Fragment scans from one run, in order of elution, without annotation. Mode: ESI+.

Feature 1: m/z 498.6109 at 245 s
mz <- c(73.0249, 80.0531, 89.0575, 102.0650, 105.0324, 111.0735, 124.0779, 131.0670, 133.0830, 144.0702, 157.0847, 166.0853, 177.1092, 188.0985, 233.0715, 243.1163, 249.1444, 254.1363, 259.0855, 289.1363, 305.1519, 349.1791, 391.1882, 437.2340, 439.2550, 481.2549, 496.5958, 496.9305)
intensity <- c(16, 30, 100, 18, 12, 11, 21, 10, 81, 20, 9, 14, 70, 12, 19, 11, 9, 11, 10, 16, 21, 12, 9, 16, 11, 17, 42, 36)

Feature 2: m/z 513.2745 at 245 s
mz <- c(89.0578, 127.0729, 133.0818, 138.0316, 143.1028, 152.0577, 177.1084, 188.0980, 195.0573, 196.0798, 221.1425, 233.0719, 249.1136, 265.0695, 283.0880, 287.1289, 303.1140, 321.1326, 380.0551, 511.2694, 511.6005, 513.2740)
intensity <- c(3, 2, 4, 1, 1, 1, 3, 2, 2, 2, 1, 5, 2, 2, 2, 2, 7, 2, 2, 32, 16, 100)

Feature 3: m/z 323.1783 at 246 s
mz <- c(107.0823, 135.0792, 139.0705, 145.0601, 160.9846, 179.1046, 207.0958, 249.1409, 283.0812, 305.1654, 321.1609, 323.1776)
intensity <- c(4, 5, 4, 2, 2, 4, 3, 25, 2, 3, 4, 100)

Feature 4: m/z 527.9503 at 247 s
mz <- c(85.0644, 89.0582, 102.0652, 124.0794, 133.0830, 134.0853, 149.0970, 155.1039, 160.0428, 166.0878, 177.1103, 199.0878, 221.1298, 233.0708, 261.1237, 303.1140, 305.1481, 319.1484, 321.1274, 365.1253, 437.2271, 481.2597, 524.2473, 525.2454, 525.2909, 525.9452, 526.2773, 527.9500)
intensity <- c(2, 13, 8, 2, 8, 3, 2, 2, 2, 4, 5, 2, 2, 4, 3, 9, 2, 4, 3, 2, 3, 2, 2, 5, 7, 20, 8, 100)

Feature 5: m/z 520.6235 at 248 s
mz <- c(73.0259, 80.0519, 87.0435, 89.0577, 97.0641, 102.0641, 124.0758, 133.0830, 134.0859, 144.0742, 146.0913, 166.0878, 177.1077, 233.0725, 309.1596, 329.0934, 337.0998, 435.2095, 449.2384, 517.9310, 518.2643, 518.5934, 518.9449)
intensity <- c(19, 22, 9, 59, 8, 16, 13, 100, 10, 22, 10, 6, 38, 12, 18, 6, 7, 8, 9, 20, 11, 6, 9)

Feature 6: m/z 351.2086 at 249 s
mz <- c(99.0426, 105.0300, 121.0618, 207.0971, 209.0785, 233.0756, 249.1448, 261.1061, 333.2001, 349.1558, 349.1926, 351.2079)
intensity <- c(2, 1, 1, 2, 2, 1, 2, 3, 2, 62, 22, 100)

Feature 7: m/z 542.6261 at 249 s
mz <- c(73.0272, 87.0407, 89.0569, 102.0662, 124.0773, 125.0916, 131.0666, 133.0829, 144.0734, 149.0931, 166.0872, 168.1035, 177.1084, 221.1358, 233.0725, 277.0882, 335.1811, 337.0977, 349.1748, 393.2041, 437.2324, 481.2536, 525.2759, 539.2551, 539.3002, 540.6177, 540.9506, 542.6247)
intensity <- c(4, 4, 29, 10, 11, 4, 3, 39, 16, 3, 8, 4, 25, 9, 11, 5, 5, 15, 3, 5, 5, 7, 4, 3, 3, 8, 9, 100)

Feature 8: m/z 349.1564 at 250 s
mz <- c(91.0506, 99.0418, 99.0787, 107.0856, 123.1134, 145.1000, 149.0556, 160.9879, 186.9592, 195.1005, 207.0901, 233.0751, 249.1499, 250.1464, 261.1021, 267.1118, 305.1681, 333.1590, 333.1963, 334.1960, 347.1417, 347.1743, 349.1564)
intensity <- c(3, 3, 2, 5, 4, 2, 7, 3, 3, 3, 3, 2, 3, 2, 6, 3, 7, 3, 19, 3, 4, 9, 100)

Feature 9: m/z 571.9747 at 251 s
mz <- c(80.0528, 89.0572, 102.0643, 124.0777, 133.0821, 134.0838, 144.0734, 166.0841, 168.1010, 177.1084, 188.0977, 221.1361, 233.0714, 247.0901, 249.1447, 289.0970, 347.1754, 349.1801, 365.1300, 365.1916, 435.2103, 437.2384, 525.2858, 569.2850, 569.3199, 569.9695, 570.3026, 571.9745)
intensity <- c(2, 9, 3, 2, 17, 2, 9, 4, 2, 8, 2, 2, 2, 2, 2, 2, 2, 3, 7, 2, 2, 3, 3, 2, 3, 8, 7, 100)

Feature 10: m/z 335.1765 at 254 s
mz <- c(105.0321, 105.0704, 149.0586, 160.9883, 193.1131, 211.0685, 229.0661, 237.1017, 317.1712, 333.1628, 333.2020, 335.1770)
intensity <- c(1, 1, 1, 1, 1, 1, 1, 1, 2, 3, 1, 100)

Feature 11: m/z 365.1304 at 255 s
mz <- c(105.0313, 117.0638, 133.0967, 135.0398, 189.0897, 233.1102, 259.1276, 260.1339, 265.1385, 303.1559, 307.1781, 349.2006, 363.1722, 363.2072, 365.1323)
intensity <- c(8, 8, 5, 12, 5, 4, 100, 21, 4, 12, 13, 6, 17, 58, 18)

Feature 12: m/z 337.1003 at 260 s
mz <- c(123.0781, 163.0725, 277.1756, 335.1790, 337.0998)
intensity <- c(3, 4, 3, 100, 15)

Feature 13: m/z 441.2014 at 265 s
mz <- c(97.0996, 105.0288, 111.0768, 123.0405, 125.0923, 149.0540, 155.0304, 157.0819, 160.9851, 171.0979, 178.9994, 183.0546, 189.1045, 197.0754, 211.0885, 231.1174, 233.0734, 234.0769, 245.1299, 253.0995, 261.1078, 267.1147, 438.2165, 438.2755, 439.2217, 439.2634, 441.2007)
intensity <- c(2, 2, 2, 4, 4, 6, 2, 3, 4, 6, 2, 2, 4, 7, 16, 4, 27, 3, 4, 12, 4, 13, 3, 3, 4, 7, 100)

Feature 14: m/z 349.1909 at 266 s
mz <- c(99.0405, 119.0797, 123.0792, 125.0934, 131.0810, 145.0964, 147.1125, 149.0547, 149.0929, 159.1139, 160.9886, 175.0652, 191.0906, 205.1180, 221.0607, 225.0811, 233.0740, 261.1376, 291.1209, 333.1931, 347.1386, 347.1743, 349.1890)
intensity <- c(5, 5, 6, 7, 3, 7, 3, 5, 5, 3, 3, 9, 4, 3, 4, 3, 30, 6, 4, 4, 31, 18, 100)

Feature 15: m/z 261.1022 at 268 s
mz <- c(77.0348, 105.0283, 106.0338, 112.9904, 115.0023, 116.9970, 133.0131, 147.9785, 148.0067, 160.9863, 161.9892, 162.9847, 164.9808, 165.0166, 165.9891, 174.9999, 178.9958, 179.9985, 180.9915, 182.9944, 193.0055, 194.0173, 197.0049, 198.0084, 214.2105, 215.0141, 220.0189, 261.1016)
intensity <- c(1, 8, 1, 1, 2, 1, 1, 2, 1, 24, 4, 2, 3, 1, 2, 1, 9, 6, 1, 1, 1, 1, 6, 2, 2, 4, 1, 100)

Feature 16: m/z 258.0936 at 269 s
mz <- c(77.0350, 105.0297, 106.0331, 112.9866, 115.0021, 116.9976, 133.0116, 147.9776, 160.9856, 161.9883, 163.0689, 164.9800, 165.9868, 171.0264, 173.0426, 175.0007, 178.9957, 179.9674, 179.9981, 191.0528, 193.0111, 197.0054, 198.0096, 211.0218, 215.0166)
intensity <- c(3, 56, 4, 7, 5, 3, 3, 10, 100, 9, 10, 2, 5, 2, 5, 6, 69, 2, 4, 4, 4, 42, 3, 3, 18)

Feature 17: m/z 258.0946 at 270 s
mz <- c(77.0355, 95.0835, 105.0296, 105.0642, 106.0345, 112.9904, 115.0055, 123.0768, 147.9772, 160.9862, 161.9892, 162.9911, 163.0697, 164.9786, 165.0193, 165.9893, 173.0461, 175.0013, 178.9956, 180.0017, 181.0053, 183.9968, 191.0579, 193.0134, 197.0067, 211.0244, 215.0156, 255.0456)
intensity <- c(9, 5, 65, 6, 10, 3, 2, 13, 6, 100, 9, 3, 18, 3, 3, 5, 5, 6, 63, 9, 3, 4, 3, 5, 33, 4, 14, 3)

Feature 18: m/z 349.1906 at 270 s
mz <- c(81.0676, 91.0504, 93.0687, 119.0823, 123.0758, 131.0804, 133.0978, 135.0735, 149.0553, 155.1041, 173.0450, 181.0471, 189.1171, 195.1350, 209.1046, 211.0608, 229.0701, 247.0761, 249.1454, 251.0901, 251.1152, 257.0960, 269.1013, 333.1650, 334.1711, 347.1374, 347.1775, 349.1902)
intensity <- c(2, 2, 2, 1, 2, 1, 1, 3, 2, 1, 1, 2, 1, 1, 2, 4, 4, 3, 1, 2, 1, 1, 2, 5, 2, 5, 3, 100)

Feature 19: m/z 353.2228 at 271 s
mz <- c(105.0304, 119.0825, 123.0739, 125.0917, 145.0958, 150.0554, 151.0693, 160.9874, 161.0764, 163.1029, 165.0881, 179.1038, 209.1106, 221.1076, 295.0792, 351.2065, 353.2228)
intensity <- c(7, 3, 3, 3, 3, 2, 3, 5, 2, 2, 3, 2, 3, 3, 2, 18, 100)

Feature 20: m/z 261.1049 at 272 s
mz <- c(92.9975, 105.0304, 106.0359, 112.9878, 115.0027, 116.9946, 136.0600, 147.9771, 148.9840, 160.9866, 161.9913, 162.9907, 164.9798, 165.9907, 166.9928, 178.9972, 179.9715, 180.0017, 180.9941, 182.9893, 191.0544, 197.0075, 198.0133, 199.0078, 200.9995, 215.0161, 219.0169, 261.1043)
intensity <- c(1, 5, 2, 1, 2, 1, 1, 5, 2, 20, 10, 1, 2, 1, 1, 23, 1, 5, 1, 4, 1, 10, 4, 1, 2, 4, 1, 100)

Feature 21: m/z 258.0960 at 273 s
mz <- c(96.9939, 105.0305, 106.0350, 112.9870, 115.0048, 116.9976, 130.9996, 147.9792, 155.0338, 160.9870, 161.9905, 163.0714, 165.9910, 171.0286, 173.0460, 178.9975, 180.0019, 183.9992, 191.0548, 197.0083, 198.0133, 215.0180)
intensity <- c(3, 29, 3, 8, 3, 2, 2, 7, 2, 100, 9, 5, 6, 3, 5, 68, 6, 3, 2, 37, 3, 16)

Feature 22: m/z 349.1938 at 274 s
mz <- c(105.0326, 109.0980, 121.0979, 123.0396, 123.0798, 125.0916, 129.0635, 131.0840, 133.0966, 137.0939, 165.0891, 233.0753, 234.0774, 331.1938, 332.1873, 347.1067, 347.1417, 347.1750, 349.1913)
intensity <- c(6, 5, 6, 3, 3, 4, 3, 6, 4, 3, 3, 100, 10, 3, 3, 7, 35, 15, 89)

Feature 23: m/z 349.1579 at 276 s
mz <- c(105.0317, 105.0669, 107.0843, 130.9965, 133.0973, 135.0798, 137.0207, 149.0557, 160.9854, 163.0727, 181.0459, 233.0753, 234.0784, 267.1146, 269.1049, 347.1431, 347.1789, 349.1573)
intensity <- c(6, 3, 3, 3, 3, 3, 36, 17, 5, 3, 27, 41, 13, 9, 3, 33, 16, 100)

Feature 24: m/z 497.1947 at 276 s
mz <- c(117.0674, 175.1092, 259.0905, 260.0936, 261.1057, 262.1094, 317.1318, 377.1528, 437.1729, 497.1945)
intensity <- c(3, 3, 100, 15, 60, 9, 4, 6, 8, 9)

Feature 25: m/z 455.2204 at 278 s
mz <- c(105.0337, 125.0932, 135.0762, 139.0715, 149.0574, 151.0696, 161.0943, 168.1077, 171.0982, 189.1070, 211.0905, 212.0925, 213.0959, 245.1337, 261.1044, 267.1148, 268.1183, 285.1208, 293.2082, 393.1567, 452.2636, 453.1704, 453.2378, 453.2715, 455.2189)
intensity <- c(3, 10, 2, 2, 4, 2, 1, 2, 6, 2, 23, 2, 2, 8, 2, 26, 5, 2, 1, 3, 8, 3, 3, 5, 100)

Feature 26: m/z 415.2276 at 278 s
mz <- c(89.0587, 91.0539, 95.0481, 97.1001, 105.0303, 105.0660, 106.0344, 107.0838, 113.0561, 117.0667, 125.0930, 127.1074, 129.0671, 131.0820, 133.0973, 135.0779, 147.0793, 149.0567, 150.0597, 157.0993, 159.0645, 171.0976, 175.1076, 189.1093, 207.0984, 233.0757, 235.1300, 247.1138)
intensity <- c(6, 3, 3, 3, 12, 2, 5, 3, 7, 3, 6, 2, 4, 4, 3, 2, 2, 100, 15, 3, 3, 3, 10, 2, 2, 9, 4, 3)

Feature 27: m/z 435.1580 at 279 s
mz <- c(97.0990, 107.0822, 125.0936, 126.0951, 131.0832, 133.0999, 135.0770, 142.0745, 153.0887, 157.0986, 171.0986, 172.1021, 175.1091, 176.1117, 189.1095, 227.1239, 228.1258, 235.1294, 236.1319, 245.1340, 317.1320, 377.1527, 378.1566, 397.2172, 415.2269, 433.2161, 433.2479, 435.1575)
intensity <- c(23, 9, 53, 7, 8, 18, 6, 10, 6, 12, 49, 7, 50, 6, 13, 90, 19, 97, 9, 39, 28, 85, 10, 13, 15, 20, 25, 100)

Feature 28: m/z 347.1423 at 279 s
mz <- c(105.0308, 123.0789, 149.0916, 153.0166, 227.1229, 249.1044, 289.1426, 345.1612, 347.1419)
intensity <- c(7, 7, 7, 6, 25, 9, 6, 11, 100)

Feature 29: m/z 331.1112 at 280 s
mz <- c(97.0630, 105.0304, 105.0694, 113.0554, 135.0784, 149.0579, 151.1078, 163.0297, 167.0689, 178.9999, 188.1105, 197.1311, 213.1584, 261.1074, 331.1114)
intensity <- c(2, 2, 2, 1, 2, 2, 1, 1, 1, 1, 1, 1, 2, 2, 100)

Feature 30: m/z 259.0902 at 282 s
mz <- c(117.0676, 160.9884, 213.0545, 259.0898)
intensity <- c(5, 9, 7, 100)

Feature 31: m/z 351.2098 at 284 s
mz <- c(105.0303, 159.1147, 163.1036, 181.0489, 205.1167, 251.1194, 291.1909, 349.1924, 351.2095)
intensity <- c(9, 6, 4, 4, 7, 6, 5, 29, 100)

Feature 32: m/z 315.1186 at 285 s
mz <- c(95.0826, 105.0311, 106.0365, 121.1014, 125.0939, 127.0708, 131.0831, 145.0990, 149.0571, 150.0619, 153.0663, 154.0740, 160.9876, 181.0613, 209.0565, 210.0595, 211.0632, 222.0673, 253.0831)
intensity <- c(7, 43, 5, 5, 4, 5, 4, 5, 100, 14, 16, 5, 6, 9, 79, 17, 5, 5, 21)

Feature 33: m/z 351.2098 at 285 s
mz <- c(91.0499, 95.0847, 107.0818, 119.0841, 133.0975, 134.0998, 143.0833, 161.1298, 175.1100, 178.9986, 193.0492, 233.0618, 238.0856, 251.1256, 269.1053, 331.1886, 349.1951, 349.2348, 351.2097)
intensity <- c(4, 5, 5, 5, 4, 4, 6, 5, 5, 5, 4, 5, 4, 4, 4, 4, 37, 7, 100)

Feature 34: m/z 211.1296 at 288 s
mz <- c(79.0528, 95.0825, 105.0312, 106.0337, 107.0824, 131.0863, 149.0569)
intensity <- c(16, 5, 100, 7, 7, 6, 36)

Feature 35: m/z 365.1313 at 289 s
mz <- c(149.0582, 160.9874, 195.0738, 199.0613, 211.0567, 229.0688, 349.2015, 351.1766, 363.2108, 365.1299)
intensity <- c(11, 15, 10, 9, 12, 10, 10, 9, 100, 33)

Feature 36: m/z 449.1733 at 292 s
mz <- c(105.0320, 139.1088, 227.1222, 233.0752, 234.0807, 241.1392, 257.0955, 327.1366, 333.0908, 334.0923, 335.0989, 351.2111, 447.1962, 447.2311, 447.2642, 449.1726)
intensity <- c(1, 1, 1, 2, 1, 1, 1, 1, 31, 6, 1, 1, 1, 2, 2, 100)

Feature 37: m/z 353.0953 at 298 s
mz <- c(95.0502, 95.0828, 105.0322, 107.0859, 121.0243, 149.0607, 160.9892, 163.0628, 165.0875, 167.1062, 178.9981, 351.1671, 351.2078, 353.0944)
intensity <- c(2, 4, 2, 4, 4, 2, 2, 2, 2, 3, 4, 2, 18, 100)

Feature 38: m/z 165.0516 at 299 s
mz <- c(84.9572, 105.0308, 121.0257, 122.0287)
intensity <- c(12, 15, 100, 5)

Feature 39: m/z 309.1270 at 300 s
mz <- c(83.0834, 84.9561, 95.0843, 137.0574, 163.1064, 164.0785, 169.0971, 178.9991, 183.0674, 193.0457, 219.0916, 237.0989, 307.1486, 307.1877, 309.1274)
intensity <- c(7, 4, 8, 5, 6, 5, 5, 5, 11, 5, 10, 14, 6, 6, 100)

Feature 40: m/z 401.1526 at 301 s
mz <- c(108.0854, 115.9567, 119.0855, 123.1154, 125.0932, 143.1052, 160.9894, 171.0980, 193.0807, 227.1258, 233.0750, 237.1071, 333.1965, 399.2154, 401.1528)
intensity <- c(3, 8, 4, 4, 6, 4, 3, 5, 12, 7, 7, 5, 5, 3, 100)

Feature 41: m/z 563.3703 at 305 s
mz <- c(445.2569, 447.2626, 505.3105, 560.3195, 561.3350, 563.3699)
intensity <- c(1, 1, 1, 1, 5, 100)

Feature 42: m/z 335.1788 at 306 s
mz <- c(107.0853, 131.0808, 149.0540, 171.0087, 235.1222, 317.2027, 333.1606, 333.2013, 335.1787)
intensity <- c(4, 3, 6, 4, 4, 4, 4, 10, 100)

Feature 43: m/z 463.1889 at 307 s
mz <- c(125.0944, 149.0556, 153.1227, 164.9133, 227.1247, 233.0756, 234.0760, 271.1106, 341.1519, 347.1056, 348.1087, 460.2608, 461.2086, 461.2848, 463.1884)
intensity <- c(1, 1, 1, 1, 1, 4, 1, 1, 1, 18, 5, 1, 2, 1, 100)

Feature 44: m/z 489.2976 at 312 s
mz <- c(81.0704, 99.0416, 119.0854, 164.1167, 233.0710, 235.1260, 261.1038, 269.1302, 271.1422, 279.1469, 317.1693, 429.2839, 445.2551, 487.2200, 487.2750, 489.2980)
intensity <- c(1, 1, 1, 1, 3, 1, 3, 2, 1, 1, 2, 5, 1, 3, 6, 100)

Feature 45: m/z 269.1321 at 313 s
mz <- c(81.0666, 108.9584, 110.9732, 112.9518, 113.0242, 126.9673, 128.9856, 131.0375, 144.9758, 183.0293, 184.0332, 187.0240, 190.9847, 201.0396, 202.0440, 213.0651, 219.0520, 237.0631, 267.1503, 269.1327)
intensity <- c(4, 14, 32, 4, 18, 17, 8, 9, 5, 23, 8, 6, 6, 30, 5, 5, 21, 4, 6, 100)

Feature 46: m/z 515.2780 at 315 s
mz <- c(95.0849, 109.0998, 133.0996, 137.0949, 145.0988, 149.0578, 261.1057, 269.1325, 270.1379, 293.1336, 319.1822, 335.1717, 361.2040, 389.1706, 395.1388, 417.2156, 447.1810, 459.2681, 513.2828, 513.3148)
intensity <- c(6, 6, 6, 8, 6, 16, 13, 100, 21, 6, 5, 6, 7, 6, 6, 9, 7, 6, 9, 13)

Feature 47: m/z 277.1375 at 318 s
mz <- c(91.0513, 93.0668, 95.0822, 160.9883, 277.1376)
intensity <- c(12, 16, 12, 15, 100)

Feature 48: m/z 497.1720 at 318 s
mz <- c(122.1006, 129.0489, 133.0984, 135.0739, 141.0921, 145.0949, 149.0571, 149.0886, 151.1104, 163.0719, 183.1156, 191.0990, 233.0754, 234.0782, 261.1072, 277.0648, 289.0992, 294.2134, 305.0945, 317.0916, 337.1653, 381.0907, 382.0990, 443.2776, 495.1969, 495.2449, 495.2852, 497.1730)
intensity <- c(2, 3, 2, 1, 2, 2, 2, 1, 1, 3, 2, 1, 14, 2, 6, 4, 3, 2, 3, 2, 2, 10, 3, 2, 3, 1, 5, 100)

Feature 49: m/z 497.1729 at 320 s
mz <- c(93.0664, 105.0316, 111.0785, 121.0980, 129.0491, 135.0801, 149.0550, 155.1045, 163.0698, 179.0993, 189.0900, 193.1235, 233.0766, 233.1040, 261.1053, 267.1099, 277.0633, 278.0649, 317.0948, 375.1333, 381.0945, 409.1185, 494.2354, 494.2711, 495.1556, 495.2657, 495.3066, 497.1721)
intensity <- c(1, 2, 1, 1, 10, 1, 1, 1, 2, 1, 1, 1, 3, 1, 6, 1, 14, 3, 2, 3, 1, 1, 1, 1, 1, 1, 2, 100)

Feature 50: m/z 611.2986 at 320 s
mz <- c(125.0962, 171.1098, 177.0894, 197.0721, 211.0920, 227.1268, 266.1446, 283.1406, 308.0952, 331.1535, 337.0977, 359.1423, 365.1300, 367.1527, 373.1925, 423.1914, 423.2343, 424.1982, 425.2012, 437.2132, 438.2121, 451.2230, 553.2617, 608.3293, 608.3569, 609.2698, 609.3384, 611.2988)
intensity <- c(4, 6, 3, 4, 4, 6, 3, 3, 4, 4, 4, 4, 5, 3, 3, 18, 9, 4, 3, 14, 3, 8, 7, 4, 5, 3, 14, 100)

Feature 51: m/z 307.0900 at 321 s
mz <- c(91.0531, 227.0545, 305.1648, 307.0891)
intensity <- c(4, 5, 6, 100)

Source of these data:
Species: Homo sapiens
Instrument: maXis
Sample: treatment: after probiotic supplement; clinical group: pregnant; method: C18 RP-UHPLC, positive, Bruker maXis Impact; material: rectal swab
Project: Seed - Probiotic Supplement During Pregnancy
